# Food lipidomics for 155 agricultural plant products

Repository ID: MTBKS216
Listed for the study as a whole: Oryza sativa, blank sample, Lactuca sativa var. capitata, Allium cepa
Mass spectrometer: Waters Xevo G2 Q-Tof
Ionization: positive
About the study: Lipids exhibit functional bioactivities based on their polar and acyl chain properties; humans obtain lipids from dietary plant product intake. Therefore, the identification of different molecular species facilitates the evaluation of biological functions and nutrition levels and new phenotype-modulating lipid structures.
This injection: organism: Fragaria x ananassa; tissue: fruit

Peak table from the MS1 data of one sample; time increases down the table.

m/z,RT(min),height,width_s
198.159,10.57,2.2e2,4
114.092,10.58,3.1e2,2
207.165,10.58,2.3e2,2
1028.968,10.58,4.0e2,3
137.109,10.58,3.9e2,3
188.958,10.59,8.5e2,2
151.123,10.59,6.2e2,2
167.035,10.59,4.6e2,5
1015.934,10.59,4.5e2,3
977.905,10.59,4.5e2,2
1017.959,10.59,3.8e2,2
169.134,10.59,1.0e3,9
149.935,10.59,6.7e2,3
1013.933,10.60,8.9e2,5
974.874,10.60,4.3e2,3
199.175,10.60,3.7e2,1
1016.946,10.60,4.2e2,2
1053.939,10.60,2.3e2,4
129.104,10.61,3.8e2,3
896.782,10.61,3.3e2,1
125.107,10.61,5.4e2,3
241.199,10.61,3.3e2,1
986.925,10.62,4.6e2,3
427.364,10.62,3.1e2,2
151.121,10.62,4.1e2,1
301.212,10.62,3.2e2,2
190.962,10.63,3.9e2,2
156.138,10.63,2.3e2,2
111.091,10.63,5.2e2,6
183.152,10.63,3.5e2,2
139.128,10.63,2.8e2,2
139.121,10.64,4.4e2,1
171.150,10.64,3.7e2,5
1002.930,10.64,2.2e2,3
137.106,10.64,2.8e2,2
1016.959,10.64,2.3e2,3
183.149,10.65,6.2e2,2
894.723,10.65,2.8e2,2
129.100,10.65,2.3e2,3
1017.910,10.65,2.2e2,2
392.288,10.65,4.9e2,3
897.768,10.65,4.7e2,2
796.725,10.65,2.2e2,3
936.917,10.66,2.5e2,2
1001.910,10.67,3.0e2,2
419.308,10.67,2.3e2,2
1013.952,10.68,3.6e2,2
975.918,10.68,5.4e2,2
171.147,10.68,3.9e2,3
1000.923,10.69,5.3e2,2
155.119,10.69,3.0e2,4
1005.932,10.69,2.5e2,1
156.141,10.69,2.3e2,3
142.125,10.69,2.7e2,5
963.896,10.69,3.8e2,1
158.156,10.69,2.8e2,2
338.340,10.70,5.0e2,2
199.170,10.70,3.9e2,2
978.904,10.70,3.6e2,3
782.576,10.70,3.1e2,1
183.147,10.70,4.5e2,5
850.773,10.70,4.1e2,2
1215.912,10.71,3.4e2,2
894.740,10.71,2.7e2,2
517.287,10.71,2.5e2,3
978.836,10.71,2.4e2,2
142.121,10.71,2.2e2,3
392.283,10.71,3.6e2,2
111.088,10.71,2.7e2,2
128.107,10.72,6.2e2,7
427.366,10.72,5.4e2,2
936.899,10.72,4.3e2,2
207.154,10.72,3.8e2,1
1004.932,10.72,4.4e2,2
963.941,10.72,3.5e2,2
1042.963,10.72,3.3e2,2
137.107,10.72,3.0e2,2
1019.909,10.72,2.9e2,2
1127.056,10.72,5.6e2,3
1129.059,10.72,3.7e2,2
964.892,10.73,5.8e2,2
139.124,10.73,5.1e2,2
301.217,10.73,3.3e2,3
824.795,10.73,2.6e2,6
151.124,10.73,4.8e2,3
130.055,10.73,3.6e2,1
1001.939,10.73,3.4e2,2
937.906,10.73,2.7e2,2
1041.946,10.73,2.6e2,2
896.756,10.74,3.5e2,2
169.130,10.74,9.9e2,1
1004.911,10.74,8.2e2,1
155.117,10.74,3.5e2,5
926.866,10.74,3.1e2,2
979.890,10.74,3.0e2,4
167.038,10.75,4.5e2,3
990.939,10.75,3.9e2,2
157.097,10.75,2.2e2,3
1004.946,10.75,6.5e2,3
1003.961,10.75,3.1e2,2
1005.930,10.75,2.6e2,2
989.907,10.75,2.3e2,2
147.937,10.76,4.2e2,2
1003.924,10.76,4.2e2,7
129.104,10.76,3.3e2,8
1001.899,10.76,4.0e2,2
167.033,10.76,2.3e2,4
149.025,10.77,9.8e2,9
1127.033,10.77,7.2e2,2
171.154,10.77,4.6e2,2
114.093,10.77,3.8e2,6
1032.958,10.77,2.7e2,2
979.837,10.77,2.6e2,3
139.048,10.78,2.5e2,2
436.337,10.78,8.4e2,2
128.112,10.78,3.7e2,3
1031.935,10.78,2.4e2,2
990.921,10.79,5.7e2,3
1002.936,10.79,3.0e2,4
169.133,10.79,1.0e3,4
990.969,10.79,4.0e2,3
1005.918,10.79,3.6e2,2
129.108,10.80,3.7e2,4
1032.007,10.80,3.4e2,1
114.090,10.80,3.3e2,2
251.181,10.80,3.3e2,2
137.107,10.80,3.0e2,2
139.123,10.80,3.6e2,3
993.878,10.80,3.2e2,3
964.938,10.80,2.3e2,5
1016.947,10.80,2.2e2,3
111.092,10.81,5.5e2,6
171.149,10.81,5.1e2,2
1105.014,10.81,3.8e2,2
1029.944,10.81,7.8e2,4
197.163,10.81,2.3e2,2
1031.960,10.82,7.3e2,4
392.290,10.82,4.4e2,1
896.778,10.82,3.8e2,4
994.883,10.82,2.9e2,3
894.725,10.82,4.2e2,2
151.123,10.82,3.8e2,3
149.020,10.83,6.2e2,3
301.217,10.83,3.9e2,4
199.177,10.83,3.2e2,2
1030.958,10.83,1.0e3,2
125.108,10.83,3.2e2,3
1059.949,10.83,3.0e2,2
156.140,10.83,2.5e2,1
450.358,10.83,5.3e2,3
279.160,10.83,4.5e2,3
1058.970,10.83,2.2e2,5
114.091,10.84,5.1e2,5
1003.944,10.84,4.2e2,1
979.932,10.84,3.5e2,2
1021.915,10.84,2.4e2,2
1069.776,10.84,3.2e2,4
1106.007,10.84,2.5e2,2
428.376,10.84,2.4e2,2
1020.957,10.84,2.3e2,3
169.133,10.85,1.0e3,5
1029.958,10.85,6.4e2,3
980.889,10.85,5.1e2,1
125.110,10.85,3.7e2,3
1019.922,10.85,4.8e2,5
139.124,10.85,3.7e2,2
151.120,10.85,3.3e2,3
964.930,10.85,2.5e2,1
1020.893,10.86,6.6e2,1
129.101,10.86,3.3e2,8
128.105,10.86,6.1e2,3
1030.945,10.87,6.8e2,4
991.944,10.87,2.9e2,3
251.190,10.87,2.8e2,2
894.778,10.87,2.7e2,2
427.377,10.87,5.6e2,4
183.149,10.87,5.2e2,7
1020.921,10.87,4.3e2,3
896.762,10.87,4.2e2,4
1016.949,10.87,2.3e2,2
1067.770,10.88,4.2e2,1
128.109,10.89,5.1e2,3
167.034,10.89,4.3e2,7
171.154,10.89,4.0e2,2
991.908,10.89,3.8e2,1
199.166,10.90,2.5e2,2
392.291,10.90,2.4e2,5
188.958,10.90,7.7e2,5
171.149,10.90,4.4e2,2
139.126,10.91,3.4e2,3
1029.954,10.91,3.7e2,2
1019.901,10.91,2.4e2,2
428.376,10.92,3.6e2,1
199.174,10.92,2.6e2,1
171.134,10.92,5.9e2,2
991.931,10.92,3.3e2,1
156.140,10.92,2.2e2,2
694.743,10.93,2.3e2,3
782.577,10.93,2.3e2,3
142.123,10.93,2.7e2,2
